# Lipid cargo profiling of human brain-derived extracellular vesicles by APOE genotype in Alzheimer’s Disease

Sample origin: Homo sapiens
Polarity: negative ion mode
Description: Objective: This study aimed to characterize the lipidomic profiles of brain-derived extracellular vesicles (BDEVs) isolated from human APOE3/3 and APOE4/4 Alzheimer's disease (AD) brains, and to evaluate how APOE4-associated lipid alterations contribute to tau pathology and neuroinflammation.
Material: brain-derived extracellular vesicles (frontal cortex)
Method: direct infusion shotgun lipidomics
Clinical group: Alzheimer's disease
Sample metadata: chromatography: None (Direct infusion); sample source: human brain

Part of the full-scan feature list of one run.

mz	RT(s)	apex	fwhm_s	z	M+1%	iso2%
808.061	2	7.4e4	4	-	-	-
990.558	2	7.4e4	2	-	-	-
918.546	3	6.4e4	3	-	-	-
930.501	3	6.1e4	2	-	-	-
852.698	3	6.0e4	2	-	-	-
780.568	3	5.0e4	3	-	-	-
860.539	4	7.1e4	9	-	-	-
852.772	4	6.8e4	7	-	-	-
931.642	4	6.3e4	4	-	-	-
886.513	4	4.9e4	3	-	-	-
868.610	4	7.4e4	5	-	-	-
858.627	4	6.6e4	6	-	-	-
700.990	5	6.6e4	4	-	-	-
788.585	5	7.1e4	4	-	-	-
703.494	6	6.9e4	15	-	-	-
776.438	6	6.4e4	3	-	-	-
635.358	6	5.7e4	5	-	-	-
653.494	6	7.5e4	3	-	-	-
602.328	6	7.3e4	10	-	-	-
801.604	6	7.1e4	5	-	-	-
636.390	6	6.5e4	4	-	-	-
727.476	6	6.4e4	7	-	-	-
761.555	7	6.8e4	8	-	-	-
573.293	7	6.6e4	4	-	-	-
652.481	7	6.5e4	10	-	-	-
821.633	7	6.3e4	3	-	-	-
655.445	7	5.9e4	6	-	-	-
692.380	7	6.9e4	11	-	-	-
660.555	7	6.1e4	6	-	-	-
903.611	8	7.5e4	26	-	-	-
838.597	8	7.4e4	6	-	-	-
701.997	8	7.3e4	7	-	-	-
752.502	8	6.8e4	6	-	-	-
845.613	8	6.3e4	6	-	-	-
656.552	8	7.5e4	12	-	-	-
727.531	8	7.4e4	6	-	-	-
560.300	8	7.2e4	8	-	-	-
797.519	8	6.8e4	5	-	-	-
682.396	8	6.4e4	5	-	-	-
828.507	9	7.5e4	28	-	-	-
